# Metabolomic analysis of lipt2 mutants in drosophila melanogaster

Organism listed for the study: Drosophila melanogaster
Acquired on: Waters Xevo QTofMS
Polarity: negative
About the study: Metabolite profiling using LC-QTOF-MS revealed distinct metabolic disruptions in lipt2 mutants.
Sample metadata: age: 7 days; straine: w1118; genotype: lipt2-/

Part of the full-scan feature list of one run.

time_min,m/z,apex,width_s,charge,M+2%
15.04,229.020,1.7e1,5,-,-
15.04,654.298,1.2e1,4,-,-
15.04,571.282,1.1e1,3,-,-
15.05,338.283,2.0e1,5,-,-
15.05,119.037,1.9e1,19,-,-
15.06,87.041,8.1e0,6,-,-
15.07,102.935,2.8e1,4,-,-
15.07,789.549,2.7e1,8,-,-
15.07,742.548,2.6e1,8,1,-
15.07,156.103,2.0e1,4,-,-
15.09,92.928,1.1e1,8,-,-
15.09,115.921,7.1e0,3,-,-
15.10,406.318,1.6e1,4,-,-
15.10,544.429,1.2e1,8,-,-
15.11,102.931,2.4e1,6,-,-
15.11,491.358,1.2e1,6,-,-
15.12,281.245,2.3e1,7,-,-
15.12,425.260,2.2e1,5,-,-
15.12,182.990,1.7e1,6,-,-
15.12,137.037,1.2e1,7,-,-
15.13,764.501,2.1e1,8,-,-
15.13,295.236,7.1e0,5,-,-
15.14,543.433,1.9e1,6,-,-
15.14,766.491,8.2e0,6,-,-
15.14,745.460,6.1e0,6,-,-
15.16,284.271,1.8e1,6,-,-
15.16,110.978,5.1e0,4,-,-
15.17,201.859,1.6e1,8,-,-
15.17,161.914,1.5e1,14,-,-
15.19,371.230,2.7e1,3,-,-
15.20,381.261,1.4e1,5,-,-
15.20,114.053,6.1e0,6,-,-
15.23,753.565,1.5e1,9,-,-
15.23,196.999,1.0e1,3,-,-
15.23,657.493,6.1e0,6,-,-
15.24,155.866,2.9e1,10,-,-
15.24,405.311,2.6e1,7,-,-
15.24,665.376,1.3e1,10,-,-
15.24,115.920,1.0e1,11,-,-
15.24,157.123,9.1e0,4,-,-
15.25,674.447,2.5e1,6,-,-
15.25,152.873,1.5e1,9,-,-
15.25,339.209,1.5e1,6,-,-
15.25,393.289,1.2e1,9,-,-
15.25,61.991,8.1e0,15,-,-
15.26,116.926,1.2e1,13,-,-
15.26,87.011,8.1e0,8,-,-
15.26,92.931,6.1e0,5,-,-
15.27,137.892,1.8e1,8,-,-
15.27,693.386,1.7e1,5,-,-
15.27,161.917,1.4e1,12,-,-
15.27,868.644,8.7e0,6,-,-
15.27,893.570,7.2e0,6,-,-
15.28,481.325,2.7e1,5,-,-
15.28,215.032,1.5e1,6,-,-
15.28,869.632,1.1e1,5,-,-
15.28,947.629,7.1e0,6,-,-
15.28,358.999,4.1e0,5,-,-
15.30,533.456,2.4e1,3,-,-
15.30,379.282,1.9e1,5,-,-
15.30,154.867,1.8e1,13,-,-
15.30,909.672,1.2e1,17,-,-
15.31,452.286,2.0e1,4,-,-
15.31,115.005,1.5e1,13,-,-
15.31,146.042,1.0e1,5,-,-
15.31,946.597,7.1e0,4,-,-
15.32,132.899,2.3e1,6,-,-
15.32,814.555,1.6e1,8,-,-
15.33,153.872,2.9e1,10,-,-
15.33,61.987,9.1e0,13,-,-
15.33,482.325,7.5e0,4,-,-
15.33,135.041,6.1e0,6,-,-
15.35,201.857,2.1e1,6,-,-
15.35,580.370,1.7e1,8,-,-
15.35,229.019,1.7e1,6,-,-
15.35,413.279,7.8e0,5,-,-
15.37,157.865,8.1e0,5,-,-
15.37,143.036,8.1e0,6,-,-
15.37,553.202,5.7e0,7,-,-
15.38,790.511,2.7e1,7,-,-
15.38,535.341,1.4e1,7,-,-
15.39,753.552,2.4e1,4,-,-
15.39,406.310,1.2e1,6,-,-
15.40,726.538,2.8e1,5,-,-
15.40,154.868,1.6e1,3,-,-
15.40,394.277,9.1e0,6,-,-
15.41,713.507,2.5e1,3,-,-
15.41,74.941,1.8e1,17,-,-
15.41,220.087,1.2e1,3,-,-
15.44,614.531,2.3e1,4,-,-
15.44,201.860,2.1e1,8,-,-
15.44,166.922,8.1e0,9,-,-
15.44,202.861,7.7e0,8,-,-
15.45,659.515,1.9e1,6,-,-
15.45,91.002,1.1e1,5,-,-
15.46,96.967,5.1e0,5,-,-
15.46,947.619,5.1e0,7,-,-
15.47,379.282,1.4e1,4,-,-
15.47,83.024,8.5e0,6,-,-
15.47,164.026,7.1e0,7,-,-
15.48,850.523,1.0e1,6,-,-
15.48,156.993,7.1e0,4,-,-
15.49,228.877,1.4e1,9,-,-
15.51,119.035,1.7e1,8,-,-
15.51,280.235,1.2e1,8,-,-
15.51,228.870,1.0e1,5,-,-
15.51,713.503,9.7e0,3,-,-
15.52,94.929,1.0e1,5,-,-
15.52,121.031,4.5e0,8,-,-
15.53,132.868,1.5e1,4,-,-
15.53,198.864,1.2e1,6,-,-
15.53,406.297,8.5e0,6,-,-
15.54,282.248,2.4e1,3,-,-
15.54,686.469,6.6e0,5,-,-
15.54,421.298,5.4e0,6,-,-
15.55,685.489,1.7e1,3,-,-
15.56,155.867,1.8e1,16,-,-
15.56,280.244,1.2e1,5,-,-
15.56,115.004,9.1e0,7,-,-
15.58,796.601,2.8e1,15,-,-
15.58,137.890,2.5e1,10,-,-
15.58,753.545,1.8e1,6,-,-
15.58,154.870,1.7e1,4,-,-
15.58,711.494,9.1e0,4,-,-
15.58,945.615,8.1e0,6,-,-
15.58,105.018,8.1e0,6,-,-
15.59,161.911,2.1e1,7,-,-
15.59,155.863,1.7e1,6,-,-
15.59,92.927,1.1e1,24,-,-
15.59,674.411,1.1e1,4,-,-
15.59,190.018,7.1e0,13,-,-
15.59,96.967,7.1e0,4,-,-
15.59,99.012,3.0e0,4,-,-
15.60,219.044,2.6e1,13,-,-
15.60,615.535,2.4e1,6,-,-
15.60,827.574,2.1e1,4,1,-
15.60,152.877,1.3e1,6,-,-
15.60,215.030,1.2e1,6,-,-
15.60,780.470,8.0e0,4,-,-
15.61,152.872,1.6e1,6,-,-
15.61,137.031,1.5e1,8,-,-
15.61,754.555,1.4e1,3,-,-
15.61,116.928,8.1e0,7,-,-
15.62,816.532,2.3e1,6,-,-
15.62,392.286,2.0e1,7,-,-
15.62,138.896,9.1e0,9,-,-
15.62,241.219,4.1e0,8,-,-
15.63,112.041,8.0e0,13,-,-
15.63,61.993,7.2e0,6,-,-
15.63,308.234,6.1e0,5,-,-
15.65,796.585,2.6e1,11,-,-
15.65,253.217,1.8e1,12,-,-
15.65,491.365,6.9e0,7,-,-
15.66,405.311,2.3e1,5,-,-
15.66,228.878,1.4e1,6,-,-
15.66,746.452,1.4e1,10,-,-
15.66,755.534,8.8e0,8,-,-
15.66,655.289,8.1e0,5,-,-
15.66,182.995,8.1e0,8,-,-
15.67,256.238,2.0e1,6,-,-
15.67,561.311,7.1e0,6,-,-
15.67,74.936,5.2e0,4,-,-
15.68,137.034,1.2e1,7,-,-
15.69,91.004,2.1e1,17,-,-
15.69,892.567,1.5e1,7,-,-
15.69,202.098,1.3e1,5,-,-
15.69,119.034,1.3e1,4,-,-
15.69,198.859,1.2e1,8,-,-
15.69,94.925,6.1e0,12,-,-
15.72,182.987,8.1e0,10,-,-
15.72,99.928,4.1e0,4,-,-
15.72,195.814,3.0e0,8,-,-
15.74,717.476,1.6e1,3,-,-
15.74,467.340,6.1e0,4,-,-
15.75,135.898,2.6e1,8,-,-
15.75,797.597,2.5e1,4,-,-
15.75,231.869,2.4e1,11,-,-
15.75,466.329,1.8e1,6,-,-
15.75,307.231,1.6e1,8,-,-
15.75,766.539,1.1e1,6,-,-
15.76,197.001,1.0e1,6,-,-
15.76,947.621,5.7e0,5,-,-
15.77,777.549,2.3e1,11,-,-
15.77,229.022,1.8e1,14,-,-
15.77,220.083,1.1e1,11,-,-
15.79,559.312,1.1e1,11,-,-
15.79,92.931,1.0e1,12,-,-
15.79,869.655,7.4e0,5,-,-
15.80,395.278,6.1e0,5,-,-
15.81,805.630,9.1e0,5,-,-
15.81,601.464,6.1e0,9,-,-
15.82,417.320,2.5e1,6,-,-
15.82,393.281,1.9e1,3,-,-
15.82,219.050,1.7e1,7,-,-
15.82,137.892,1.3e1,16,-,-
15.82,288.986,7.1e0,7,-,-
15.82,87.043,5.1e0,6,-,-
15.83,102.937,2.2e1,13,-,-
15.84,161.912,2.1e1,13,-,-
15.84,797.596,2.0e1,8,-,-
15.84,115.001,1.6e1,4,-,-
15.84,383.270,1.2e1,6,-,-
15.84,228.875,1.1e1,8,-,-
15.84,74.945,7.1e0,4,-,-
15.84,709.461,4.1e0,5,-,-
15.86,72.946,2.9e1,11,-,-
15.86,135.895,2.5e1,17,-,-
15.86,281.254,2.5e1,5,-,-
15.86,115.004,9.5e0,8,-,-
15.87,345.279,1.1e1,8,-,-
15.87,152.878,1.0e1,20,-,-
15.87,401.950,5.1e0,6,-,-
15.87,155.071,3.0e0,5,-,-
15.88,199.167,1.6e1,7,-,-
15.88,849.536,8.1e0,8,-,-
15.88,115.078,5.1e0,5,-,-
15.88,822.600,4.8e0,7,-,-
15.89,99.931,4.1e0,9,-,-
15.90,495.300,2.5e1,7,-,-
15.90,200.100,2.4e1,7,-,-
15.90,392.285,1.1e1,13,-,-
15.91,281.250,2.6e1,5,-,-
15.91,381.256,2.4e1,4,-,-
15.91,116.928,1.3e1,13,-,-
15.91,174.935,8.1e0,5,-,-
15.91,280.242,8.0e0,8,-,-
15.91,182.991,7.1e0,6,-,-
15.93,105.020,8.1e0,13,-,-
15.95,796.614,2.4e1,6,-,-
15.95,219.046,1.3e1,6,-,-
15.95,171.939,9.1e0,5,-,-
15.95,115.919,7.1e0,13,-,-
15.95,631.336,5.1e0,10,-,-
15.96,156.864,4.1e0,6,-,-
15.97,98.938,2.8e1,13,-,-
15.97,891.559,2.6e1,8,-,-
15.97,119.035,1.5e1,19,-,-
15.98,91.004,1.5e1,9,-,-
15.98,74.943,1.0e1,11,-,-
15.98,559.325,1.0e1,4,-,-
15.98,197.000,1.0e1,11,-,-
15.98,117.019,6.1e0,7,-,-
15.98,90.032,6.1e0,6,-,-
16.00,307.233,2.1e1,6,-,-
16.00,181.068,1.4e1,15,-,-
16.00,867.635,1.1e1,7,-,-
16.00,168.991,7.1e0,9,-,-
16.01,155.864,1.4e1,10,-,-
16.01,948.615,8.1e0,6,-,-
16.01,850.498,8.0e0,4,-,-
16.01,109.042,6.1e0,13,-,-
16.02,284.266,2.3e1,6,-,-
16.02,201.860,2.2e1,8,-,-
16.02,126.999,1.7e1,8,-,-
16.03,792.523,1.6e1,11,-,-
16.03,229.020,1.6e1,7,-,-
16.03,869.639,1.0e1,6,-,-
16.03,157.011,1.0e1,6,-,-
16.03,989.672,7.1e0,4,-,-
16.04,200.091,1.4e1,4,-,-
16.04,182.985,1.1e1,6,-,-
16.07,892.554,1.7e1,14,-,-
16.07,909.675,1.4e1,11,-,-
16.07,805.628,1.1e1,5,-,-
16.07,61.990,8.6e0,13,-,-
16.08,281.248,2.4e1,6,-,-
16.08,816.579,2.2e1,8,-,-
16.08,892.602,1.4e1,9,-,-
16.08,142.977,6.2e0,6,-,-
16.08,60.021,6.1e0,7,-,-
16.09,199.171,2.4e1,25,-,-
16.09,891.574,2.0e1,4,-,-
16.09,137.898,1.0e1,5,-,-
16.09,110.975,8.1e0,6,-,-
16.10,253.218,1.2e1,5,-,-
16.10,308.229,6.5e0,7,-,-
16.11,219.045,1.5e1,8,-,-
16.11,171.947,6.3e0,8,-,-
16.12,92.927,1.1e1,4,-,-
16.14,253.215,1.6e1,9,-,-
16.14,241.214,4.1e0,6,-,-
16.15,141.018,2.7e1,18,-,-
16.15,491.362,1.1e1,7,-,-
16.16,101.024,5.1e0,8,-,-
16.17,132.942,2.4e1,12,-,-
16.17,281.245,2.1e1,11,-,-
16.17,137.034,1.3e1,4,-,-
16.18,132.946,2.2e1,10,-,-
16.18,200.097,1.8e1,13,-,-
16.18,256.235,1.5e1,4,-,-
16.18,181.072,1.5e1,4,-,-
16.19,70.949,2.4e1,6,-,-
16.19,132.867,1.6e1,4,-,-
16.21,201.858,2.6e1,14,-,-
16.21,307.227,2.2e1,6,-,-
16.21,228.875,1.4e1,10,-,-
16.21,232.874,9.1e0,6,-,-
16.22,171.950,8.1e0,6,-,-
16.22,202.857,7.5e0,12,-,-
16.22,137.889,7.1e0,8,-,-
16.23,946.620,1.0e1,7,-,-
16.23,308.236,8.1e0,5,-,-
16.23,987.658,7.2e0,8,-,-
16.23,94.929,7.1e0,9,-,-
16.23,105.020,6.1e0,11,-,-
16.24,945.606,9.1e0,7,-,-
16.24,910.691,7.1e0,4,-,-
16.24,154.872,7.1e0,8,-,-
16.24,133.015,7.1e0,16,-,-
16.24,113.986,7.1e0,6,-,-
16.25,231.869,2.4e1,18,-,-
16.26,281.250,2.7e1,14,-,-
16.26,220.085,8.1e0,4,-,-
16.28,631.349,6.1e0,11,-,-
16.28,97.965,4.1e0,6,-,-
16.29,219.047,1.5e1,8,-,-
16.30,152.881,7.1e0,9,-,-
16.31,201.864,2.0e1,7,-,-
16.32,256.241,2.2e1,9,-,-
16.32,200.102,1.5e1,6,-,-
16.32,137.039,1.5e1,6,-,-
16.32,90.027,8.1e0,17,-,-
16.32,714.511,8.1e0,6,-,-
16.32,482.335,7.1e0,5,-,-
16.33,829.584,2.9e1,5,-,-
16.33,787.518,2.6e1,4,-,-
16.33,202.861,1.1e1,11,-,-
16.33,492.361,7.1e0,6,-,-
16.35,828.565,2.6e1,8,-,-
16.35,867.635,1.7e1,6,-,-
16.35,754.561,1.1e1,5,-,-
16.35,102.961,1.1e1,6,-,-
16.35,119.039,1.0e1,6,-,-
16.35,87.009,9.1e0,12,-,-
16.35,61.988,4.9e0,8,-,-
16.36,231.867,2.3e1,8,-,-
16.36,391.292,9.1e0,8,-,-
16.36,254.222,5.1e0,6,-,-
16.37,256.235,1.5e1,6,-,-
16.38,141.016,2.0e1,6,-,-
16.38,818.542,9.0e0,8,-,-
16.38,157.001,8.8e0,8,-,-
16.39,199.169,2.4e1,17,-,-
16.39,161.911,2.3e1,21,-,-
16.39,181.073,1.7e1,9,-,-
16.39,365.352,1.0e1,5,-,-
16.39,220.079,9.3e0,9,-,-
16.40,83.028,4.1e0,6,-,-
16.42,72.944,2.3e1,7,-,-
16.42,806.656,7.9e0,6,-,-
16.42,123.013,4.1e0,6,-,-
16.43,284.268,2.7e1,8,-,-
16.43,171.945,1.1e1,5,-,-
16.43,789.479,8.8e0,6,-,-
16.43,105.022,8.1e0,10,-,-
16.44,849.498,1.4e1,13,-,-
16.44,182.984,8.1e0,10,-,-
16.44,75.009,4.1e0,15,-,-
16.46,201.860,2.0e1,5,-,-
16.46,491.358,1.4e1,7,-,-
16.46,74.941,6.1e0,4,-,-
16.47,281.245,2.4e1,9,-,-
16.47,146.987,6.1e0,11,-,-
16.49,307.228,2.4e1,12,-,-
16.49,253.215,1.5e1,15,-,-
16.49,910.696,9.3e0,6,-,-
16.49,807.598,5.3e0,6,-,-
16.50,797.611,2.7e1,4,-,-
16.50,231.871,2.3e1,7,-,-
16.50,228.878,1.1e1,7,-,-
16.50,869.648,9.3e0,7,-,-
16.50,802.526,8.8e0,6,-,-
16.51,753.548,1.6e1,8,-,-
16.51,115.003,7.8e0,10,-,-
16.51,307.013,5.1e0,6,-,-
16.52,229.020,2.6e1,34,-,-
16.52,256.238,2.2e1,10,-,-
16.52,219.046,1.4e1,7,-,-
16.52,116.929,8.1e0,9,-,-
16.53,947.599,7.5e0,5,-,-
16.53,669.528,3.0e0,6,-,-
16.54,867.618,1.7e1,6,-,-
16.54,391.287,1.0e1,4,-,-
16.56,141.016,2.4e1,7,-,-
16.56,892.592,2.4e1,5,-,-
16.56,92.931,1.6e1,8,-,-
16.56,329.264,1.0e1,6,-,-
16.56,763.586,6.8e0,8,-,-
16.56,606.444,6.1e0,5,-,-
16.57,250.980,9.1e0,6,-,-
16.57,610.476,5.1e0,6,-,-
16.57,116.921,3.0e0,5,-,-
16.58,90.029,1.0e1,8,-,-
16.58,94.928,1.0e1,18,-,-
16.58,874.563,6.8e0,7,-,-
16.59,179.050,6.1e0,8,-,-
16.60,284.266,2.4e1,20,-,-
16.60,182.987,1.0e1,10,-,-
16.60,104.036,4.1e0,4,-,-
16.61,104.953,4.1e0,11,-,-
